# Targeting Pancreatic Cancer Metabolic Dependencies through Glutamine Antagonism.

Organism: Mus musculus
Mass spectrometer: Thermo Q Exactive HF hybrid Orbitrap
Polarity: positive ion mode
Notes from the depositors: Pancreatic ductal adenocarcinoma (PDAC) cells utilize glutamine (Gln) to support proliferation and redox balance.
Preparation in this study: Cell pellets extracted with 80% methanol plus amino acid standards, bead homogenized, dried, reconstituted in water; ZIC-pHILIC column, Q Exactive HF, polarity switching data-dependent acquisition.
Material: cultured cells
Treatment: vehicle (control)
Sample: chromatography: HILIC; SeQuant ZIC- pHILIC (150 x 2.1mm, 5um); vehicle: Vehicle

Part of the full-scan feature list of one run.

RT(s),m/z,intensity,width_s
979,164.1281,8.0e4,25
980,121.9584,3.0e4,12
980,185.0767,3.0e4,52
982,122.0027,3.3e4,60
983,300.8910,5.0e4,70
983,78.0688,3.0e4,16
984,160.1808,3.1e4,31
988,78.0787,3.1e4,30
988,78.0567,3.1e4,21
990,212.1513,6.6e4,23
990,369.2486,4.6e4,25
990,106.0865,4.1e4,152
990,121.9585,3.4e4,26
991,185.1285,1.1e5,20
993,212.0392,6.9e4,7
993,121.9797,3.8e4,18
996,330.0720,1.0e5,122
996,212.1518,6.7e4,7
996,357.2486,4.5e4,26
996,132.1019,3.1e4,61
996,139.1229,3.0e4,48
997,212.0405,5.3e4,19
999,158.1540,3.8e4,104
999,78.0666,3.0e4,8
1001,179.1284,7.3e4,26
1005,152.0566,5.8e4,122
1005,906.6644,3.2e4,17
1007,341.0023,9.3e4,34
1007,422.0345,3.8e4,16
1007,121.9812,3.7e4,5
1007,78.0561,3.2e4,24
1008,405.0082,1.7e5,16
1008,298.1867,1.4e5,27
1008,598.0661,7.0e4,17
1009,625.0031,4.9e4,16
1009,121.9798,4.3e4,12
1009,122.0011,3.2e4,38
1012,603.0216,8.4e4,19
1013,78.0779,3.3e4,30
1015,103.9557,1.3e5,191
1015,76.0764,4.2e4,27
1015,121.9580,3.2e4,28
1016,212.1496,5.7e4,15
1016,362.9840,5.0e4,40
1021,147.9836,8.2e4,172
1021,212.1516,6.3e4,5
1024,121.9788,4.1e4,9
1027,121.9772,4.0e4,11
1030,212.0389,6.4e4,28
1031,220.9252,1.8e5,417
1032,180.9039,3.1e4,61
1040,121.9548,3.1e4,8
1042,78.0542,3.0e4,12
1043,146.1650,3.4e4,48
1045,86.1113,6.4e4,9
1045,152.0917,5.7e4,111
1045,121.9772,5.0e4,12
1045,78.0770,3.5e4,9
1047,86.0822,5.4e4,9
1048,78.0659,4.0e4,21
1050,86.1114,8.0e4,5
1051,121.9777,4.6e4,8
1051,659.8218,3.5e4,9
1051,78.0540,3.5e4,12
1051,78.0770,3.4e4,21
1052,100.0760,4.7e4,65
1052,121.9554,3.9e4,15
1052,86.0678,3.0e4,15
1056,212.0404,4.3e4,13
1056,121.9997,3.6e4,17
1058,86.1117,8.7e4,11
1058,78.0542,3.8e4,8
1058,831.1114,3.7e4,12
1058,659.9042,3.1e4,9
1059,212.0337,3.0e4,28
1060,212.1517,5.6e4,16
1061,121.9792,5.7e4,5
1061,121.9559,3.5e4,21
1061,659.7486,3.1e4,13
1063,86.1113,1.1e5,17
1063,212.1500,6.4e4,17
1063,78.0655,3.7e4,17
1063,714.8060,3.7e4,21
1063,78.0552,3.4e4,8
1063,831.0292,3.2e4,36
1064,86.0823,8.8e4,9
1065,121.9794,4.7e4,8
1067,714.5566,3.7e4,34
1067,121.9988,3.3e4,17
1068,714.7240,5.3e4,24
1068,78.0764,3.7e4,5
1069,121.9758,5.0e4,8
1069,121.9543,3.5e4,8
1071,86.0827,7.3e4,13
1071,212.0402,5.0e4,16
1072,86.1117,6.8e4,8
1073,70.0658,1.2e5,29
1073,354.0348,4.9e4,367
1075,165.0880,5.4e4,104
1075,121.9779,4.4e4,16
